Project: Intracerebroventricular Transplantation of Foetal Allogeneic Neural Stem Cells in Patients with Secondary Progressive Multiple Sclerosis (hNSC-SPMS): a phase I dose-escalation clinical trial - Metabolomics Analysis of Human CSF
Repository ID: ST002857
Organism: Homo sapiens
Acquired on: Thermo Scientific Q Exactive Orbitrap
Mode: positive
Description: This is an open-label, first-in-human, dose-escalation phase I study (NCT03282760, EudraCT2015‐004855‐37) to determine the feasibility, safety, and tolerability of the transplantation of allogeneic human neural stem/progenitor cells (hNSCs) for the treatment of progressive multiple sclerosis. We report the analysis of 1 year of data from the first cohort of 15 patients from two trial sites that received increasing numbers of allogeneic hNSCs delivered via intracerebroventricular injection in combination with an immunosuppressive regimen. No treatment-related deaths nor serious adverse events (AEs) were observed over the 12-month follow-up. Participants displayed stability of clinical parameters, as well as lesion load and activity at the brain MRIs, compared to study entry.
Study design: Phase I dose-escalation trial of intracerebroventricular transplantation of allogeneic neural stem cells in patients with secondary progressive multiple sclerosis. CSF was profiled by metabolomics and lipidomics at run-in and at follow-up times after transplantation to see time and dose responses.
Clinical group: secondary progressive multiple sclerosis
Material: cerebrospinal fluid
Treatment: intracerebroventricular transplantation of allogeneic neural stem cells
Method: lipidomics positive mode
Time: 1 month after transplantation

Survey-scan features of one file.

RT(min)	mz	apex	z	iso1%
1.48	447.099	1.6e5	-	-
1.48	422.133	1.6e5	-	-
1.48	487.093	1.6e5	-	-
1.48	669.221	9.0e4	-	-
1.48	465.110	6.0e4	-	-
1.48	171.149	4.5e4	-	-
1.48	399.178	4.0e4	-	-
1.48	482.405	3.1e4	-	-
1.48	371.316	3.1e4	-	-
1.48	474.268	3.1e4	-	-
1.48	614.483	2.8e4	-	-
1.50	618.101	2.0e5	-	-
1.50	434.138	6.5e4	-	-
1.50	303.077	5.9e4	-	-
1.52	186.079	2.4e5	-	-
1.52	153.021	9.5e4	-	-
1.52	169.170	4.4e4	-	-
1.52	205.086	4.4e4	-	-
1.54	133.012	2.5e5	-	-
1.54	243.071	2.4e5	-	-
1.54	524.182	1.8e5	-	-
1.54	342.017	1.7e5	-	-
1.54	704.211	1.4e5	-	-
1.54	511.186	1.3e5	-	-
1.54	147.062	1.3e5	-	-
1.54	269.977	1.2e5	-	-
1.54	339.289	1.2e5	-	-
1.54	291.038	1.0e5	-	-
1.54	185.086	9.8e4	-	-
1.54	324.986	9.0e4	-	-
1.54	265.252	8.8e4	-	-
1.54	247.012	8.1e4	-	-
1.54	176.019	7.3e4	-	-
1.54	523.068	6.9e4	-	-
1.54	344.087	6.4e4	-	-
1.54	163.063	4.5e4	-	-
1.56	177.125	2.6e5	-	-
1.56	125.100	2.5e5	-	-
1.56	265.018	2.3e5	1	24
1.56	266.087	2.0e5	-	-
1.56	210.011	1.6e5	-	-
1.56	496.170	1.5e5	-	-
1.56	235.118	1.5e5	-	-
1.56	253.996	1.4e5	-	-
1.56	248.988	1.4e5	-	-
1.56	208.040	1.4e5	-	-
1.56	267.998	1.3e5	-	-
1.56	134.639	1.2e5	-	-
1.56	270.975	1.2e5	-	-
1.56	438.611	1.2e5	-	-
1.56	268.089	1.1e5	-	-
1.56	178.475	1.1e5	-	-
1.56	206.043	1.0e5	-	-
1.56	345.067	9.6e4	-	-
1.56	272.048	8.7e4	-	-
1.56	271.065	8.5e4	-	-
1.56	339.093	7.5e4	-	-
1.56	176.985	7.2e4	-	-
1.56	329.035	6.2e4	-	-
1.56	268.034	5.5e4	-	-
1.56	158.972	5.2e4	-	-
1.56	415.072	4.9e4	-	-
1.56	308.116	4.0e4	-	-
1.56	162.067	3.5e4	-	-
1.58	170.034	2.5e5	-	-
1.58	286.099	2.1e5	-	-
1.58	253.016	2.0e5	-	-
1.58	308.026	2.0e5	-	-
1.58	193.050	1.9e5	-	-
1.58	265.089	1.8e5	-	-
1.58	143.055	1.0e5	-	-
1.58	211.990	9.2e4	-	-
1.58	255.108	8.9e4	-	-
1.58	526.316	6.7e4	-	-
1.58	339.038	6.6e4	-	-
1.58	134.021	4.9e4	-	-
1.58	438.378	4.8e4	-	-
1.58	461.289	4.7e4	-	-
1.58	230.248	3.4e4	-	-
1.60	357.300	2.4e5	1	21
1.60	194.030	2.3e5	-	-
1.60	288.079	1.8e5	-	-
1.60	254.014	1.7e5	-	-
1.60	287.097	1.6e5	-	-
1.60	289.076	1.5e5	-	-
1.60	487.080	1.4e5	-	-
1.60	207.026	1.3e5	-	-
1.60	370.900	1.3e5	-	-
1.60	286.009	1.2e5	-	-
1.60	270.068	1.2e5	-	-
1.60	290.058	1.1e5	-	-
1.60	234.007	1.1e5	-	-
1.60	345.102	9.5e4	-	-
1.60	194.070	7.9e4	-	-
1.60	195.068	7.4e4	-	-
1.60	212.970	6.7e4	-	-
1.60	295.175	6.3e4	-	-
1.60	343.014	6.1e4	-	-
1.60	420.331	5.9e4	-	-
1.60	298.917	5.2e4	-	-
1.60	291.056	4.5e4	-	-
1.60	228.232	4.0e4	-	-
1.62	449.079	2.4e5	1	40
1.62	357.050	2.0e5	-	-
1.62	433.063	1.6e5	1	28
1.62	382.044	1.5e5	-	-
1.62	239.076	1.2e5	-	-
1.62	401.075	1.1e5	-	-
1.62	482.136	1.0e5	-	-
1.62	431.348	9.6e4	-	-
1.62	422.151	7.5e4	-	-
1.62	383.046	6.6e4	-	-
1.62	204.116	4.0e4	-	-
1.64	413.073	2.6e5	-	-
1.64	589.327	1.6e5	-	-
1.64	473.081	1.5e5	-	-
1.64	361.007	1.4e5	-	-
1.64	360.028	1.4e5	-	-
1.64	471.060	1.1e5	-	-
1.64	326.965	1.0e5	-	-
1.64	361.025	9.6e4	-	-
1.64	489.058	8.4e4	-	-
1.66	373.294	1.7e5	-	-
1.66	531.274	1.4e5	-	-
1.66	390.321	1.0e5	-	-
1.66	411.250	9.9e4	-	-
1.66	172.133	6.4e4	-	-
1.66	419.262	4.6e4	-	-
1.68	632.191	4.8e4	-	-
1.70	387.310	2.3e5	-	-
1.70	427.303	1.3e5	-	-
1.70	614.145	6.5e4	-	-
1.72	635.129	2.4e5	1	55
1.72	447.100	1.6e5	1	33
1.72	595.137	1.5e5	-	-
1.72	563.089	1.1e5	-	-
1.72	596.137	1.1e5	-	-
1.72	613.146	8.6e4	-	-
1.72	377.196	5.4e4	-	-
1.72	653.101	5.0e4	-	-
1.72	404.992	4.4e4	-	-
1.72	186.995	3.9e4	-	-
1.72	670.219	3.6e4	-	-
1.75	651.102	1.2e5	-	-
1.75	542.103	9.0e4	-	-
1.75	299.258	4.9e4	-	-
1.75	389.015	4.8e4	-	-
1.75	341.305	4.7e4	-	-
1.75	342.072	4.6e4	-	-
1.75	322.989	4.4e4	-	-
1.75	335.256	4.3e4	-	-
1.75	241.036	3.8e4	-	-
1.75	403.233	3.7e4	-	-
1.75	179.076	3.7e4	-	-
1.77	344.984	5.3e4	-	-
1.79	521.117	2.3e5	-	-
1.79	367.070	4.2e4	-	-
1.81	239.149	5.2e4	-	-
1.81	139.123	5.1e4	-	-
1.81	203.076	4.1e4	-	-
1.83	269.977	1.3e5	-	-
1.83	221.084	9.9e4	-	-
1.83	208.035	9.2e4	-	-
1.83	223.158	9.2e4	-	-
1.83	268.995	9.1e4	-	-
1.83	247.012	9.1e4	-	-
1.83	336.326	8.5e4	-	-
1.83	325.023	8.0e4	-	-
1.83	201.063	7.5e4	-	-
1.83	148.065	7.2e4	-	-
1.83	705.212	6.7e4	-	-
1.83	269.247	4.3e4	-	-
1.85	267.998	1.3e5	-	-
1.85	522.355	1.1e5	-	-
1.85	219.030	5.7e4	-	-
1.85	204.090	5.5e4	-	-
1.85	173.128	4.1e4	-	-
1.87	195.123	5.5e4	-	-
1.87	279.148	4.5e4	-	-
1.89	405.106	2.6e5	-	-
1.89	285.242	2.3e5	-	-
1.89	422.133	1.6e5	-	-
1.89	392.287	7.8e4	-	-
1.89	193.016	6.9e4	-	-
1.91	213.061	2.4e5	-	-
1.91	153.003	2.1e5	-	-
1.91	212.081	2.1e5	-	-
1.91	213.078	1.7e5	-	-
1.91	181.071	1.7e5	-	-
1.91	385.243	1.7e5	-	-
1.91	266.087	1.7e5	-	-
1.91	208.040	1.6e5	-	-
1.91	506.087	1.6e5	-	-
1.91	287.097	1.6e5	-	-
1.91	290.058	1.4e5	-	-
1.91	254.014	1.2e5	-	-
1.91	194.030	1.2e5	-	-
1.91	159.033	1.2e5	-	-
1.91	526.431	1.2e5	-	-
1.91	193.050	1.0e5	-	-
1.91	482.404	1.0e5	-	-
1.91	303.253	1.0e5	-	-
1.91	235.118	9.6e4	-	-
1.91	327.057	9.5e4	-	-
1.91	545.080	9.3e4	-	-
1.91	450.078	8.3e4	-	-
1.91	234.006	8.0e4	-	-
1.91	536.220	6.9e4	-	-
1.91	158.049	4.8e4	-	-
1.93	238.078	2.5e5	-	-
1.93	286.099	2.4e5	-	-
1.93	303.055	2.3e5	-	-
1.93	192.980	2.2e5	-	-
1.93	152.023	2.2e5	-	-
1.93	133.013	2.2e5	-	-
1.93	433.083	2.2e5	-	-
1.93	230.998	2.1e5	-	-
1.93	177.125	2.1e5	-	-
1.93	252.035	1.7e5	-	-
1.93	147.062	1.7e5	-	-
1.93	253.017	1.7e5	-	-
1.93	252.148	1.6e5	-	-
1.93	239.076	1.6e5	-	-
1.93	288.079	1.6e5	-	-
1.93	253.996	1.5e5	-	-
1.93	170.034	1.4e5	-	-
1.93	522.204	1.2e5	-	-
1.93	248.989	1.2e5	-	-
1.93	134.639	9.8e4	-	-
1.93	176.985	9.8e4	-	-
1.93	644.188	9.0e4	-	-
1.93	438.611	8.9e4	-	-
1.93	206.043	8.3e4	-	-
1.93	178.475	8.2e4	-	-
1.93	266.989	7.1e4	-	-
1.93	670.242	7.1e4	-	-
1.93	248.982	7.0e4	-	-
1.93	451.075	7.0e4	-	-
1.93	326.094	6.4e4	-	-
1.93	177.101	5.7e4	-	-
1.93	352.320	4.8e4	-	-
1.95	710.147	2.4e5	-	-
1.95	725.121	1.4e5	-	-
1.95	462.856	9.1e4	-	-
1.95	295.175	7.9e4	-	-
1.95	522.117	6.8e4	-	-
1.95	291.056	6.1e4	-	-
1.95	345.101	5.6e4	-	-
1.97	382.044	2.4e5	-	-
1.97	357.049	2.3e5	1	28
1.97	401.075	2.3e5	-	-
1.97	344.977	2.0e5	-	-
1.97	523.068	1.7e5	-	-
1.97	567.102	1.4e5	-	-
1.97	433.047	1.3e5	-	-
1.97	450.096	7.4e4	-	-
1.97	357.300	6.3e4	-	-
1.97	671.199	5.9e4	-	-
1.97	438.378	5.4e4	-	-
1.97	287.006	5.4e4	-	-
1.99	605.178	2.1e5	-	-
1.99	449.096	1.3e5	-	-
1.99	228.196	8.9e4	-	-
1.99	419.085	6.5e4	-	-
2.01	420.153	1.9e5	-	-
2.01	695.094	1.3e5	-	-
2.03	589.327	1.4e5	-	-
2.05	643.210	2.4e5	-	-
2.05	579.124	2.1e5	-	-
2.05	635.189	1.6e5	-	-
2.05	653.120	1.5e5	-	-
2.05	419.262	6.7e4	-	-
2.07	310.310	1.0e5	-	-
2.07	341.305	7.0e4	-	-
2.07	139.123	3.7e4	-	-
2.09	563.091	1.5e5	1	27
2.09	437.272	5.5e4	-	-
2.09	262.981	5.3e4	-	-
2.11	387.310	2.2e5	-	-
2.11	542.102	7.9e4	-	-
2.11	244.103	4.9e4	-	-
2.11	303.078	4.7e4	-	-
2.11	171.149	3.8e4	-	-
2.14	724.409	2.2e5	-	-
2.14	778.210	2.1e5	-	-
2.14	820.236	1.8e5	-	-
2.14	779.212	1.8e5	-	-
2.14	819.236	1.6e5	-	-
2.14	597.114	1.3e5	-	-
2.16	449.336	2.0e5	-	-
2.16	393.291	1.3e5	-	-
2.16	563.165	9.9e4	-	-
2.16	612.216	9.9e4	-	-
2.16	325.022	7.1e4	-	-
2.16	336.326	6.9e4	-	-
2.16	354.335	6.7e4	-	-
2.18	581.115	2.6e5	1	58
2.18	257.267	1.5e5	-	-
2.18	370.356	1.3e5	-	-
2.18	371.902	1.3e5	-	-
2.18	221.084	1.0e5	-	-
2.18	619.140	9.5e4	-	-
2.18	360.064	8.1e4	-	-
2.18	223.156	7.7e4	-	-
2.18	133.013	7.6e4	-	-
2.18	183.061	5.2e4	-	-
2.18	209.098	4.6e4	-	-
2.20	613.145	2.4e5	-	-
2.20	370.898	2.3e5	-	-
2.20	634.171	2.2e5	-	-
2.20	584.155	2.0e5	-	-
2.20	554.535	1.5e5	-	-
2.20	491.035	1.4e5	-	-
2.20	507.065	1.4e5	-	-
2.20	610.238	1.3e5	-	-
2.20	585.152	1.2e5	-	-
2.20	507.084	9.5e4	-	-
2.20	555.537	9.5e4	-	-
2.20	354.285	9.3e4	-	-
2.20	329.035	7.4e4	-	-
2.20	343.050	6.1e4	-	-
2.22	413.276	1.7e5	-	-
2.22	598.136	1.4e5	-	-
2.22	564.074	1.2e5	-	-
2.22	656.194	9.2e4	-	-
2.22	341.005	5.6e4	-	-
2.22	158.972	4.7e4	-	-
2.22	185.086	4.7e4	-	-
2.22	203.076	4.0e4	-	-
2.24	724.143	2.5e5	1	68
2.24	686.187	2.2e5	1	65
2.24	730.244	9.9e4	-	-
2.24	435.257	7.7e4	-	-
2.26	694.136	1.4e5	-	-
2.26	146.154	4.3e4	-	-
2.26	840.155	4.2e4	-	-
2.28	489.055	8.7e4	-	-
2.30	535.199	2.1e5	-	-
2.30	238.078	1.8e5	-	-
2.30	239.076	1.7e5	-	-
2.30	181.071	1.6e5	-	-
2.30	522.204	1.5e5	-	-
2.30	545.079	1.5e5	-	-
2.30	498.167	1.1e5	-	-
2.30	163.060	1.1e5	-	-
2.30	515.103	1.0e5	-	-
2.30	311.098	8.5e4	-	-
2.30	711.144	7.1e4	-	-
2.30	321.315	5.4e4	-	-
2.32	521.117	8.3e4	-	-
2.32	522.117	4.9e4	-	-
2.32	379.282	4.8e4	-	-
2.34	433.047	1.7e5	-	-
2.34	709.145	1.6e5	-	-
2.34	357.050	1.6e5	1	29
2.34	523.068	1.5e5	-	-
2.34	567.118	1.4e5	-	-
2.34	433.084	1.4e5	-	-
2.34	949.233	1.4e5	-	-
2.34	491.125	1.3e5	-	-
2.34	627.162	1.2e5	-	-
2.34	419.085	1.2e5	-	-
2.34	589.098	8.4e4	-	-
2.34	616.121	8.1e4	-	-
2.34	342.998	7.1e4	-	-
2.34	449.079	5.5e4	-	-
2.34	261.131	4.0e4	-	-
2.36	695.094	2.1e5	1	58
2.36	947.235	1.9e5	-	-
2.36	382.044	1.7e5	-	-
2.36	475.185	1.5e5	-	-
2.36	324.986	1.4e5	-	-
2.36	433.065	1.3e5	-	-
2.36	655.103	1.2e5	-	-
2.36	361.007	1.0e5	-	-
2.36	415.341	9.7e4	-	-
2.36	583.082	8.4e4	-	-
2.36	610.182	4.6e4	-	-
2.36	363.253	4.3e4	-	-
2.38	627.750	1.5e5	-	-
2.40	655.131	2.5e5	1	57
2.40	781.187	2.4e5	1	65
2.40	281.043	1.4e5	-	-
2.40	684.256	5.5e4	-	-
2.44	341.305	6.5e4	-	-
2.47	310.310	1.3e5	-	-
2.47	381.297	1.1e5	-	-
2.47	820.238	8.8e4	1	82
2.47	745.155	7.3e4	-	-
2.47	420.332	3.1e4	-	-
2.49	780.207	9.5e4	-	-
2.49	598.114	5.7e4	-	-
2.49	583.206	4.1e4	-	-
2.51	447.346	1.3e5	1	35
2.51	596.223	1.1e5	-	-
2.51	589.121	1.1e5	-	-
2.51	597.224	8.7e4	1	60
2.51	506.106	8.4e4	-	-
2.51	173.129	4.4e4	-	-
2.51	521.183	3.4e4	-	-
